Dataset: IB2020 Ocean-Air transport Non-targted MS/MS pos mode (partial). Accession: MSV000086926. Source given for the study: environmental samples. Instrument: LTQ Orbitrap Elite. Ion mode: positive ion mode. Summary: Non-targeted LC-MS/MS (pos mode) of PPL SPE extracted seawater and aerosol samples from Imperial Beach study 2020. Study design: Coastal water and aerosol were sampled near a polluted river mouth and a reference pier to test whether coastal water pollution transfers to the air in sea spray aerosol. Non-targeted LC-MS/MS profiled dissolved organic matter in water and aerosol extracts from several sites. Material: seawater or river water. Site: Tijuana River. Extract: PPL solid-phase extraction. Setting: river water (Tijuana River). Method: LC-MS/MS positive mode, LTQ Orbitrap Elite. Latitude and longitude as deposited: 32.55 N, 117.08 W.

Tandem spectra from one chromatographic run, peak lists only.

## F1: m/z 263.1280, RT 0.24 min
#1 95.0851:24
#2 175.1110:25
#3 179.0334:34
#4 189.0905:31
#5 189.1270:35
#6 189.1631:29
#7 203.0687:30
#8 203.1061:100
#9 203.1423:43
#10 217.0845:26
#11 217.1217:84
#12 217.1581:35
#13 231.1014:26
#14 231.1374:24
#15 235.1301:26
#16 245.1157:94
#17 245.1520:59
#18 245.2247:27

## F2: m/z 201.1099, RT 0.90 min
#1 139.0722:100
#2 171.0983:3
#3 201.1090:13

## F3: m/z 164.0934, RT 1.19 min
#1 122.0961:1
#2 136.0751:1
#3 140.0614:1
#4 146.0592:1
#5 164.0923:100

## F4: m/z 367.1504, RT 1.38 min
#1 144.0801:21
#2 156.0802:17
#3 160.0422:30
#4 188.0699:28
#5 189.0686:37
#6 202.0858:23
#7 205.0967:14
#8 229.0965:51
#9 230.0805:100
#10 247.1070:58
#11 258.1119:23
#12 276.1222:16
#13 314.1015:16
#14 323.1048:16
#15 332.1116:42
#16 349.1405:15
#17 350.1216:26
#18 367.1521:80

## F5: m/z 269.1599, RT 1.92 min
#1 57.0331:14
#2 59.0487:3
#3 87.0435:6
#4 89.0592:100
#5 101.0591:98
#6 107.0697:32
#7 119.0697:9
#8 133.0854:35
#9 145.0854:58
#10 151.0958:14
#11 158.0061:3
#12 163.0960:18
#13 181.1068:4
#14 207.1223:11
#15 223.1434:3
#16 225.1327:6
#17 251.1035:5
#18 251.1387:6

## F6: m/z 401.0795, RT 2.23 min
#1 233.0691:2
#2 277.0952:7
#3 321.1213:92
#4 322.1246:10
#5 401.0779:100

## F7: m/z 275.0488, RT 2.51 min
#1 275.0482:100
#2 275.1043:4
#3 275.1448:26

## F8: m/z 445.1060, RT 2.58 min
#1 277.0955:2
#2 321.1217:3
#3 365.1478:61
#4 366.1511:9
#5 445.1045:100

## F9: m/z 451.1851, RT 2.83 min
#1 70.0649:59
#2 127.1238:35
#3 148.9681:39
#4 153.1529:40
#5 183.1138:36
#6 222.9209:36
#7 237.1230:35
#8 239.0379:55
#9 241.0875:63
#10 251.1369:36
#11 273.2118:41
#12 275.1806:64
#13 286.1386:38
#14 305.7650:37
#15 333.1528:54
#16 358.3567:40
#17 393.2047:57
#18 433.1580:100

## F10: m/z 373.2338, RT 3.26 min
#1 89.0592:55
#2 101.0593:100
#3 133.0857:51
#4 134.0887:26
#5 355.1284:36

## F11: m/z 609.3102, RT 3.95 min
#1 153.0880:1
#2 609.3070:100

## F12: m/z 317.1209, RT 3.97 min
#1 257.0924:1
#2 317.1207:100

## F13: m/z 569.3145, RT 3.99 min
#1 569.3124:100

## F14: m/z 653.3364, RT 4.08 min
#1 653.3335:100

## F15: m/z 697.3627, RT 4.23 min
#1 697.3594:100
#2 697.4620:4
#3 697.5096:3

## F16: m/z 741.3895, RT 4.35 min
#1 741.3850:100

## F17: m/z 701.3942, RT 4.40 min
#1 701.3901:100

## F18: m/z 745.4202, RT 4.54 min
#1 745.4166:100

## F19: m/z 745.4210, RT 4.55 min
#1 745.4166:100
#2 745.5295:4
#3 745.5839:4

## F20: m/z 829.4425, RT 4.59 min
#1 67.9467:1
#2 72.0052:1
#3 79.8752:1
#4 96.9937:1
#5 107.0510:1
#6 119.8845:1
#7 142.0785:1
#8 182.0603:1
#9 185.9190:1
#10 194.2413:1
#11 210.0071:1
#12 222.0218:1
#13 480.6520:1
#14 597.4738:1
#15 689.7774:1
#16 754.0944:1
#17 829.4373:100

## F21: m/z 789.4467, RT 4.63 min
#1 789.4429:100
#2 789.5676:4
#3 789.6245:3

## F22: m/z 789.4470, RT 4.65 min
#1 789.4424:100
#2 789.5657:4
#3 789.6234:3

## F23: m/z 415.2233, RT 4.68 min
#1 72.0805:17
#2 83.0023:3
#3 137.0599:10
#4 156.0762:3
#5 180.1035:3
#6 182.1887:3
#7 220.1327:68
#8 237.1592:100
#9 250.1433:62
#10 267.1696:86
#11 272.1392:9
#12 290.1494:11
#13 369.2204:8
#14 381.8156:3
#15 383.1261:5
#16 397.1319:4
#17 397.1739:7
#18 397.2141:4

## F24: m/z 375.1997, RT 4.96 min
#1 347.1303:1
#2 375.1968:100

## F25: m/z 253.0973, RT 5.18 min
#1 208.0752:20
#2 210.0908:100
#3 211.1078:4
#4 236.0697:3
#5 253.0988:55

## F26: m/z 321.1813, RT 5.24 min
#1 86.9060:7
#2 92.0729:7
#3 155.9225:7
#4 168.1021:12
#5 183.9251:9
#6 186.1602:6
#7 255.0600:19
#8 261.3031:7
#9 321.1833:100

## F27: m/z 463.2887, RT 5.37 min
#1 216.1592:1
#2 274.2011:1
#3 275.2039:1
#4 463.2944:100

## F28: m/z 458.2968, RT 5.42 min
#1 115.0748:15
#2 117.0539:2
#3 133.0857:2
#4 137.0592:1
#5 283.1757:1
#6 306.0772:2
#7 322.1638:1
#8 333.1458:3
#9 352.1169:2
#10 359.1490:2
#11 414.2991:41
#12 458.2904:100

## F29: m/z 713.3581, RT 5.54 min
#1 713.3535:100

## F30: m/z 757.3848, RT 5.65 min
#1 757.3780:100

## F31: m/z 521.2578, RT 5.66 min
#1 520.1702:8
#2 521.1791:100
#3 521.2530:58

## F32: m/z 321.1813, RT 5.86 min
#1 320.0627:45
#2 320.1144:11
#3 321.0578:100
#4 321.0962:42
#5 321.1223:55
#6 321.1579:60
#7 321.1867:17
#8 321.2170:25

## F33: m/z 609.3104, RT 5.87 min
#1 608.2229:8
#2 609.2308:15
#3 609.3076:100

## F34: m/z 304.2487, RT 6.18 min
#1 70.0649:3
#2 81.0698:3
#3 84.0222:2
#4 88.0752:100
#5 106.0858:36
#6 163.1476:4
#7 170.1538:16
#8 171.1568:31
#9 181.1584:5
#10 225.1842:13
#11 230.1189:4
#12 243.1603:10
#13 243.1949:32
#14 244.1332:4
#15 272.0920:4
#16 272.1637:3
#17 286.2369:49
#18 292.2812:2

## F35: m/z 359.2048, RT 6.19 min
#1 359.1666:26
#2 359.2018:100

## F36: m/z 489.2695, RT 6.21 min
#1 163.0749:9
#2 180.1013:100
#3 181.1048:58
#4 194.1165:3
#5 305.1849:3
#6 306.1882:4
#7 364.1824:4
#8 489.2657:47

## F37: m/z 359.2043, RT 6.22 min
#1 359.1665:40
#2 359.2014:100

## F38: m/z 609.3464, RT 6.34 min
#1 609.3437:100

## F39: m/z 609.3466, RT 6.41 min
#1 608.3356:2
#2 609.3422:100

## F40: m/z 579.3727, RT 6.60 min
#1 579.3728:100
#2 579.4832:3

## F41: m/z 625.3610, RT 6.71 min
#1 180.1013:11
#2 218.1375:45
#3 220.2357:9
#4 222.2231:8
#5 267.8917:8
#6 276.1801:29
#7 289.1544:9
#8 357.1806:23
#9 358.1864:41
#10 375.1902:25
#11 440.2523:17
#12 462.3275:9
#13 482.2640:87
#14 484.2744:28
#15 500.2755:100
#16 565.3310:31
#17 589.3533:67
#18 607.3433:23

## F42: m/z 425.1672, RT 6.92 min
#1 173.0653:13
#2 180.0807:4
#3 190.0652:4
#4 191.0758:3
#5 192.0807:42
#6 193.0843:3
#7 207.0916:100
#8 208.0951:6
#9 209.0984:3
#10 235.0978:25
#11 341.1758:2
#12 379.1502:3

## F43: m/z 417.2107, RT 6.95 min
#1 417.2054:100
#2 417.2422:17

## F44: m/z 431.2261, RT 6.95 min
#1 125.8788:1
#2 359.2030:46
#3 360.2068:2
#4 431.2223:100

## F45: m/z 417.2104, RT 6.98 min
#1 417.2039:100
#2 417.2458:32

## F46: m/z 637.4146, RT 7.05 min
#1 373.1823:1
#2 637.4119:100

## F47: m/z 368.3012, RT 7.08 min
#1 75.0247:21
#2 79.0933:18
#3 85.0281:38
#4 101.0587:20
#5 106.8977:24
#6 119.0276:23
#7 149.0851:24
#8 275.9034:20
#9 296.8416:22
#10 336.1187:23
#11 336.2186:39
#12 350.1374:23
#13 350.1726:35
#14 350.2073:100
#15 359.9996:26

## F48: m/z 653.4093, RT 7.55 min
#1 653.4063:100

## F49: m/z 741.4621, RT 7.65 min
#1 741.4579:100
#2 741.5715:4
#3 741.6224:3

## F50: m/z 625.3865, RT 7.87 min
#1 373.2104:9
#2 374.2144:20
#3 375.2170:19
#4 498.2952:9
#5 499.2978:42
#6 500.3007:100
#7 625.3857:30

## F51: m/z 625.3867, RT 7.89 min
#1 373.2114:8
#2 374.2150:19
#3 375.2175:15
#4 498.2959:7
#5 499.2983:42
#6 500.3012:100
#7 625.3854:26

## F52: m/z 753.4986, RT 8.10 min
#1 753.4952:100
#2 753.6156:3
#3 753.6632:3

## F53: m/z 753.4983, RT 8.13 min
#1 753.4956:100
#2 753.6629:3

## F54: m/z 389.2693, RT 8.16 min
#1 97.0644:37
#2 109.0643:36
#3 121.0643:6
#4 123.0800:8
#5 177.1268:8
#6 222.1327:6
#7 229.1583:8
#8 257.1891:6
#9 307.2423:6
#10 317.2257:8
#11 325.2509:10
#12 335.2362:48
#13 336.2395:15
#14 353.2468:74
#15 354.2500:25
#16 371.2574:100
#17 372.2603:34
#18 389.2696:59

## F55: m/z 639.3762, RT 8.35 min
#1 166.0857:9
#2 182.1172:3
#3 208.0966:28
#4 291.1699:100
#5 301.1541:11
#6 305.1855:5
#7 307.2006:3
#8 319.1657:4
#9 333.1804:22
#10 351.1914:4

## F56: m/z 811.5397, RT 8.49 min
#1 811.5383:100
#2 811.7247:4

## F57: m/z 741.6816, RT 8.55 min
#1 214.2525:100
#2 215.2558:53
#3 216.2593:10
#4 373.1743:8
#5 428.3122:18
#6 429.3152:26
#7 446.3211:4
#8 447.3297:3

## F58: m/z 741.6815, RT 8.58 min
#1 214.2522:100
#2 215.2556:50
#3 216.2590:11
#4 373.1737:3
#5 428.3106:5
#6 429.3153:7

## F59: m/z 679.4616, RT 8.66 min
#1 679.4591:100

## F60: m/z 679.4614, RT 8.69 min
#1 679.4583:100
#2 679.5574:3
#3 679.6025:3

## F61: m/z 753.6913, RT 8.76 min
#1 214.2523:100
#2 228.2675:5

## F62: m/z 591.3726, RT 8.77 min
#1 591.3707:100

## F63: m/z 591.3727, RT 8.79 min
#1 591.3710:100

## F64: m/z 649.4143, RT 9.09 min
#1 460.3993:1
#2 649.4115:100

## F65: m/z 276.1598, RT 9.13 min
#1 275.0773:2
#2 275.9992:9
#3 276.0955:24
#4 276.1586:100

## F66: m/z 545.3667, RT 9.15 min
#1 503.3178:1
#2 545.3641:100

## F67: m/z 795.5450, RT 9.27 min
#1 795.5416:100

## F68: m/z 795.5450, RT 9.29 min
#1 795.5413:100

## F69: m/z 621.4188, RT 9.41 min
#1 620.3674:36
#2 621.4193:100
#3 621.5426:3

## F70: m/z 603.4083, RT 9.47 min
#1 561.3610:1
#2 603.4061:100

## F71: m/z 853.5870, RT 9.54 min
#1 853.5827:100
#2 853.7210:4
#3 853.7870:4

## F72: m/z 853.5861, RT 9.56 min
#1 853.5823:100
#2 853.7231:3
#3 853.7870:3

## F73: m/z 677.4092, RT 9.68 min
#1 677.4062:100

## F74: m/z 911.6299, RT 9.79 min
#1 911.6253:100
#2 911.7786:4
#3 911.8508:4
